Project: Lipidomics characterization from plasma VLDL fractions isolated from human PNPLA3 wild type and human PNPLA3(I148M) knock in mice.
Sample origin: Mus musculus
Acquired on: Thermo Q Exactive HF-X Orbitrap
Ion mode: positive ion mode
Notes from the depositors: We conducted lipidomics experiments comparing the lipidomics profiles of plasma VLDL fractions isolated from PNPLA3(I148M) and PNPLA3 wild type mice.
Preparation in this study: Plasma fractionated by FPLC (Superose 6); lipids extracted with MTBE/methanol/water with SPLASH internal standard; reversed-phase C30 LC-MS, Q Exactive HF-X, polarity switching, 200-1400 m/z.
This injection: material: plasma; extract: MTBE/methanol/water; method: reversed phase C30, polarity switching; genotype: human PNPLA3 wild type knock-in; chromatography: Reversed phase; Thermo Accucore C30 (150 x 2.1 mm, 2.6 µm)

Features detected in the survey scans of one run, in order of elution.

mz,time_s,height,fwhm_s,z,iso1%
245.1361,940,1.2e5,20,-,-
261.1961,940,9.4e4,7,-,-
413.3238,941,1.1e5,19,-,-
339.0514,941,1.1e5,13,-,-
238.1660,941,1.0e5,27,-,-
233.1538,942,1.2e5,4,-,-
679.6350,942,1.1e5,6,-,-
366.1394,944,1.3e5,84,-,-
409.1982,944,9.6e4,8,-,-
254.1691,944,9.5e4,10,-,-
313.9961,945,1.0e5,11,-,-
378.3209,945,1.0e5,14,-,-
340.3322,946,1.2e5,49,-,-
291.2537,946,1.2e5,42,-,-
265.1773,946,1.0e5,8,-,-
432.2383,946,9.7e4,18,-,-
309.1672,946,9.6e4,13,-,-
203.1503,947,1.0e5,11,-,-
263.1864,947,1.0e5,11,-,-
225.1604,947,9.8e4,9,-,-
457.3503,947,9.4e4,11,-,-
621.6293,948,2.0e5,11,-,-
762.6003,948,1.5e5,9,-,-
240.1705,948,1.4e5,91,-,-
605.5985,948,1.2e5,56,-,-
249.1462,948,1.1e5,26,-,-
487.3607,948,1.0e5,6,-,-
335.2191,948,9.6e4,4,-,-
814.6402,948,9.5e4,10,-,-
643.6112,949,1.9e5,9,-,-
201.1234,949,9.7e4,10,-,-
746.6612,949,9.6e4,6,-,-
272.1855,950,1.1e5,21,-,-
714.6580,950,1.0e5,11,-,-
256.1906,950,1.0e5,6,-,-
240.1530,951,1.3e5,159,-,-
270.1558,951,1.2e5,26,-,-
218.1080,951,1.1e5,64,-,-
261.1961,951,1.0e5,8,-,-
277.2019,951,9.4e4,9,-,-
302.2335,952,1.0e5,9,-,-
233.1536,952,9.8e4,4,-,-
788.6163,952,2.8e5,11,1,39
632.5830,952,1.5e5,9,-,-
561.5721,952,1.3e5,19,-,-
216.1594,952,1.1e5,34,-,-
341.1568,952,1.0e5,11,-,-
321.2035,952,9.6e4,14,-,-
1072.9435,953,1.1e5,34,-,-
278.1601,953,9.5e4,18,-,-
494.4762,954,1.3e5,14,-,-
313.9961,954,1.2e5,23,-,-
703.5401,955,1.5e5,160,-,-
221.1012,955,1.2e5,19,-,-
723.5169,955,1.2e5,9,-,-
551.2410,956,1.4e5,90,-,-
626.5144,956,1.2e5,4,-,-
591.5653,956,1.2e5,20,-,-
281.2335,956,1.0e5,16,-,-
409.2549,956,1.0e5,26,-,-
570.5474,957,2.3e5,6,-,-
346.3331,957,2.2e5,7,-,-
299.2580,957,2.1e5,6,-,-
747.5237,957,1.6e5,23,-,-
430.3641,957,1.2e5,31,-,-
230.1750,957,1.1e5,16,-,-
751.6322,957,1.1e5,9,-,-
224.8973,957,1.1e5,18,-,-
335.2190,957,1.1e5,9,-,-
557.4457,958,1.6e5,230,-,-
726.6102,958,1.5e5,20,-,-
748.5217,958,1.5e5,5,-,-
229.1046,958,1.4e5,53,-,-
279.1574,958,1.3e5,86,-,-
207.1492,958,1.2e5,90,-,-
546.2856,958,1.1e5,19,-,-
217.1195,958,1.0e5,12,-,-
266.1384,958,1.0e5,20,-,-
302.3053,958,9.5e4,30,-,-
744.6733,959,1.5e5,59,-,-
409.1981,959,1.3e5,26,-,-
987.8940,959,1.2e5,31,-,-
219.0859,959,1.2e5,62,-,-
267.1929,959,1.2e5,41,-,-
275.2773,959,1.1e5,7,-,-
601.4721,959,1.6e5,72,-,-
488.5041,959,1.5e5,16,-,-
256.1905,959,1.4e5,10,-,-
429.3188,959,1.3e5,45,-,-
437.1931,959,1.1e5,12,-,-
294.2277,959,9.8e4,7,-,-
432.2384,959,9.2e4,10,-,-
321.2642,960,1.3e5,11,-,-
309.1305,960,1.3e5,78,-,-
265.1773,960,1.2e5,18,-,-
228.1168,960,1.1e5,16,-,-
407.3350,960,1.0e5,19,-,-
393.3335,961,1.3e5,71,-,-
235.1915,961,1.3e5,41,-,-
306.0314,961,9.3e4,8,-,-
578.6601,962,1.6e5,5,-,-
378.3210,963,1.3e5,28,-,-
209.1648,963,1.0e5,17,-,-
249.1461,963,1.0e5,10,-,-
245.1362,963,1.0e5,7,-,-
263.1866,963,9.9e4,8,-,-
263.1494,964,1.1e5,14,-,-
311.1446,965,1.0e5,14,-,-
341.2298,965,9.9e4,18,-,-
305.1572,966,1.2e5,6,-,-
390.2977,966,1.1e5,6,-,-
271.1765,966,1.1e5,7,-,-
307.1879,966,1.0e5,24,-,-
240.1530,966,1.3e5,58,-,-
365.1925,966,1.0e5,18,-,-
293.1969,966,9.1e4,7,-,-
790.5892,967,1.5e5,155,-,-
211.1440,967,1.2e5,24,-,-
228.1168,967,1.1e5,24,-,-
224.8971,967,1.1e5,9,-,-
564.5367,967,1.1e5,11,-,-
201.1234,967,1.0e5,11,-,-
408.3322,968,1.6e5,117,-,-
295.2242,968,1.5e5,184,-,-
770.6903,968,1.4e5,30,-,-
227.2117,968,1.2e5,74,-,-
261.1962,968,1.1e5,8,-,-
689.6434,968,1.1e5,10,-,-
212.1757,968,1.0e5,31,-,-
457.3503,968,9.8e4,10,-,-
860.2534,969,1.1e5,4,-,-
279.1572,969,9.9e4,5,-,-
413.3237,970,1.2e5,32,-,-
327.2018,970,1.1e5,16,-,-
241.0696,971,1.3e5,25,-,-
275.1169,971,1.1e5,8,-,-
759.6741,971,1.1e5,9,-,-
309.1672,971,9.6e4,8,-,-
535.5023,972,2.1e5,168,-,-
225.2073,972,1.1e5,8,-,-
281.1599,972,1.1e5,33,-,-
217.1197,972,1.0e5,11,-,-
420.3319,973,1.4e5,118,-,-
381.1495,974,1.4e5,16,-,-
321.2035,974,1.1e5,9,-,-
238.1660,974,1.0e5,13,-,-
305.1572,974,9.7e4,10,-,-
226.0120,974,1.9e5,236,-,-
668.6174,975,1.3e5,68,-,-
270.1559,975,1.1e5,10,-,-
219.0859,975,1.0e5,18,-,-
405.1256,976,1.8e5,105,-,-
311.2557,976,1.6e5,196,-,-
494.4764,976,1.1e5,17,-,-
294.2278,976,1.1e5,6,-,-
235.1181,976,1.1e5,11,-,-
629.5037,976,1.1e5,4,-,-
293.1969,976,9.7e4,4,-,-
355.2454,976,9.5e4,6,-,-
740.5791,976,9.5e4,11,-,-
203.1503,977,1.1e5,23,-,-
723.5143,977,1.0e5,17,-,-
235.1915,977,1.0e5,7,-,-
263.1865,978,1.1e5,11,-,-
212.1758,978,9.7e4,12,-,-
218.1080,980,1.3e5,27,-,-
321.2642,980,1.2e5,18,-,-
228.1456,980,1.1e5,11,-,-
275.1465,980,1.0e5,10,-,-
339.0514,981,1.3e5,43,-,-
271.1765,981,1.2e5,17,-,-
240.1705,981,1.2e5,14,-,-
240.1808,981,1.0e5,13,-,-
497.4245,981,1.4e5,232,-,-
240.1081,981,1.1e5,10,-,-
233.1536,981,1.1e5,9,-,-
275.1168,981,9.9e4,6,-,-
278.1600,981,9.6e4,11,-,-
328.2846,981,9.1e4,10,-,-
637.6248,982,1.6e5,129,-,-
496.3849,982,1.3e5,69,-,-
341.2299,982,1.2e5,9,-,-
309.1672,982,1.1e5,6,-,-
487.3608,982,1.1e5,26,-,-
321.2398,982,9.7e4,28,-,-
353.1933,982,9.1e4,8,-,-
432.2382,983,1.0e5,12,-,-
717.5638,984,3.6e5,9,1,40
227.1869,984,2.6e5,514,-,-
542.4266,984,1.4e5,119,-,-
286.2376,984,1.1e5,24,-,-
217.1196,984,1.1e5,5,-,-
227.1390,984,1.0e5,9,-,-
338.2174,985,1.5e5,131,-,-
339.2139,985,1.4e5,121,-,-
204.1239,985,1.1e5,17,-,-
313.2351,985,1.0e5,14,-,-
249.1462,986,1.0e5,12,-,-
369.3510,987,2.8e5,6,-,-
457.2772,987,2.2e5,472,-,-
364.3054,987,1.3e5,66,-,-
585.4773,987,1.1e5,31,-,-
409.2549,987,9.6e4,13,-,-
606.5097,988,2.1e5,6,-,-
214.1801,988,1.4e5,39,-,-
343.2458,988,1.1e5,4,-,-
329.1567,988,9.6e4,11,-,-
266.1475,989,1.4e5,71,-,-
258.1561,989,1.2e5,122,-,-
365.1924,989,1.2e5,17,-,-
264.1811,989,1.2e5,42,-,-
321.2036,989,1.1e5,10,-,-
248.1867,989,1.1e5,11,-,-
506.4724,989,3.4e5,16,1,39
588.5562,989,2.8e5,11,1,39
381.3404,989,1.2e5,28,-,-
564.5364,989,1.2e5,14,-,-
335.2191,989,1.1e5,29,-,-
593.5120,990,1.6e5,8,-,-
222.1348,990,1.3e5,55,-,-
311.1447,990,1.1e5,23,-,-
747.5663,992,1.3e5,11,-,-
207.1492,992,1.3e5,37,-,-
726.6105,993,1.3e5,9,-,-
356.9093,993,1.1e5,36,-,-
257.1722,994,1.9e5,411,-,-
278.1601,994,1.1e5,14,-,-
278.2689,994,9.9e4,14,-,-
648.5719,995,3.4e5,9,1,49
279.1574,995,1.3e5,41,-,-
251.1253,995,1.2e5,60,-,-
341.2298,995,1.2e5,11,-,-
311.1825,996,2.0e5,373,-,-
341.1570,996,1.2e5,48,-,-
341.1117,996,1.0e5,11,-,-
430.3643,996,1.0e5,19,-,-
645.4984,996,9.9e4,6,-,-
255.2178,996,2.1e5,425,-,-
263.1865,996,1.1e5,35,-,-
265.1773,996,1.1e5,11,-,-
243.0193,998,1.2e5,75,-,-
224.8962,998,1.0e5,20,-,-
216.1457,999,1.2e5,39,-,-
313.2349,999,1.1e5,10,-,-
748.5214,999,1.0e5,9,-,-
230.1751,999,9.6e4,23,-,-
295.2491,1000,1.6e5,116,-,-
610.5195,1000,1.4e5,10,-,-
240.1705,1000,1.2e5,30,-,-
413.3238,1000,1.2e5,22,-,-
378.3211,1000,1.1e5,10,-,-
368.3158,1000,1.1e5,4,-,-
476.3067,1000,1.1e5,59,-,-
222.1713,1000,1.0e5,11,-,-
1000.9021,1001,1.3e5,40,-,-
271.1765,1001,1.3e5,27,-,-
277.2020,1001,1.2e5,21,-,-
228.1169,1001,1.2e5,24,-,-
238.1660,1001,1.1e5,9,-,-
353.2295,1001,1.1e5,23,-,-
217.1196,1001,1.1e5,11,-,-
307.1880,1001,1.0e5,13,-,-
337.1604,1001,9.7e4,21,-,-
759.6741,1001,9.5e4,14,-,-
337.1982,1001,9.3e4,10,-,-
211.0925,1002,1.7e5,210,-,-
503.4937,1002,1.3e5,28,-,-
225.1962,1002,1.0e5,8,-,-
726.6112,1003,9.6e4,15,-,-
327.2017,1003,9.4e4,5,-,-
235.1915,1003,1.3e5,40,-,-
282.1175,1003,1.1e5,11,-,-
795.6117,1003,1.1e5,4,-,-
764.6404,1004,2.4e5,12,1,57
228.1455,1004,1.5e5,34,-,-
373.1832,1004,9.8e4,13,-,-
381.3404,1005,1.2e5,5,-,-
550.5391,1005,1.2e5,17,-,-
224.1586,1005,9.8e4,7,-,-
814.7155,1005,9.3e4,17,-,-
769.5953,1006,1.7e5,11,-,-
340.3322,1007,1.3e5,52,-,-
222.1348,1007,1.2e5,24,-,-
633.6300,1007,1.0e5,20,-,-
293.1721,1008,1.5e5,232,-,-
381.1495,1008,1.3e5,23,-,-
270.1558,1008,9.2e4,11,-,-
335.2190,1009,1.3e5,8,-,-
263.1494,1009,1.2e5,45,-,-
210.0985,1009,1.0e5,9,-,-
218.1080,1009,1.0e5,8,-,-
753.6138,1010,1.5e5,26,-,-
258.1561,1010,1.4e5,26,-,-
309.1673,1010,1.4e5,19,-,-
209.1648,1010,1.3e5,41,-,-
265.1324,1010,1.2e5,13,-,-
265.1772,1010,1.1e5,15,-,-
987.8943,1010,1.0e5,19,-,-
365.1924,1010,9.9e4,4,-,-
337.1980,1010,9.2e4,9,-,-
282.1919,1010,9.2e4,13,-,-
293.2086,1011,1.4e5,39,-,-
233.1536,1011,1.3e5,28,-,-
667.6629,1011,9.5e4,14,-,-
281.2334,1011,1.2e5,45,-,-
390.2979,1011,1.1e5,5,-,-
281.1596,1012,1.1e5,11,-,-
337.1604,1012,9.3e4,10,-,-
744.6732,1013,1.3e5,36,-,-
242.1610,1013,1.3e5,16,-,-
341.1117,1013,1.1e5,4,-,-
494.4764,1013,9.9e4,13,-,-
227.2117,1014,1.6e5,48,-,-
254.1691,1014,1.3e5,8,-,-
286.2376,1014,1.2e5,21,-,-
275.1465,1014,1.1e5,22,-,-
319.2243,1014,1.0e5,15,-,-
723.5149,1015,1.3e5,31,-,-
256.0869,1015,1.2e5,18,-,-
291.2537,1015,1.2e5,65,-,-
791.6940,1015,1.1e5,6,-,-
278.1600,1015,1.1e5,9,-,-
246.1203,1015,1.1e5,56,-,-
341.2299,1016,1.2e5,16,-,-
261.1962,1016,1.1e5,14,-,-
321.2398,1016,1.1e5,17,-,-
211.1691,1016,1.0e5,10,-,-
353.1931,1016,1.0e5,14,-,-
247.1045,1017,1.0e5,14,-,-
217.1197,1017,9.3e4,8,-,-
267.1929,1018,1.0e5,21,-,-
219.0859,1018,1.5e5,104,-,-
272.1854,1018,1.3e5,12,-,-
201.1234,1019,1.0e5,17,-,-
360.3236,1019,9.2e4,17,-,-
210.0850,1020,1.2e5,15,-,-
751.6329,1020,1.1e5,11,-,-
311.1442,1020,1.0e5,4,-,-
813.6849,1021,3.2e5,10,1,47
343.2456,1021,1.2e5,28,-,-
335.2191,1021,1.2e5,39,-,-
321.2643,1021,1.2e5,9,-,-
353.2295,1021,1.1e5,10,-,-
293.1967,1021,9.7e4,6,-,-
277.2019,1023,1.1e5,7,-,-
216.1594,1023,1.0e5,15,-,-
214.0499,1024,2.1e5,188,-,-
212.1757,1024,1.2e5,29,-,-
564.5362,1025,1.5e5,39,-,-
378.3212,1025,1.4e5,23,-,-
246.1203,1025,1.3e5,14,-,-
754.6957,1026,1.5e5,8,-,-
585.4768,1026,1.2e5,8,-,-
798.7203,1026,1.2e5,7,-,-
282.1175,1026,1.2e5,19,-,-
321.2035,1026,1.1e5,7,-,-
939.8496,1027,3.7e5,7,1,69
961.8315,1027,3.4e5,7,1,72
243.0193,1027,1.3e5,31,-,-
740.5785,1027,1.2e5,4,-,-
619.5961,1027,1.2e5,17,-,-
729.6888,1028,3.1e5,6,1,63
843.7667,1028,1.5e5,4,-,-
331.2091,1028,1.4e5,133,-,-
248.1868,1028,1.1e5,17,-,-
353.2298,1028,1.1e5,5,-,-
919.8802,1029,1.5e5,4,-,-
302.2336,1029,1.2e5,16,-,-
272.1855,1029,1.1e5,26,-,-
381.3404,1029,1.0e5,8,-,-
1071.9397,1030,1.3e5,20,-,-
606.6016,1030,9.7e4,10,-,-
549.4844,1031,2.2e5,18,-,-
211.0927,1031,1.4e5,26,-,-
291.2537,1031,1.4e5,31,-,-
289.1165,1031,1.3e5,9,-,-
203.1503,1031,1.3e5,45,-,-
228.1455,1032,1.2e5,11,-,-
430.3642,1032,1.1e5,26,-,-
494.4764,1032,9.6e4,11,-,-
275.1466,1033,1.1e5,11,-,-
251.1253,1033,1.1e5,11,-,-
271.1765,1033,1.0e5,15,-,-
220.9346,1033,1.4e5,135,-,-
432.2381,1033,1.2e5,26,-,-
541.4509,1033,1.2e5,34,-,-
407.3348,1033,1.2e5,14,-,-
790.5891,1033,1.1e5,18,-,-
726.6112,1034,1.4e5,47,-,-
340.3322,1034,1.3e5,32,-,-
497.4246,1034,1.3e5,41,-,-
218.1080,1034,1.3e5,49,-,-
740.5786,1034,1.2e5,5,-,-
496.3848,1034,1.2e5,11,-,-
723.5152,1034,1.1e5,6,-,-
395.3552,1035,2.9e5,229,-,-
263.1866,1035,1.3e5,20,-,-
589.6036,1035,1.2e5,26,-,-
249.1462,1035,9.8e4,6,-,-
356.2852,1036,2.1e5,288,-,-
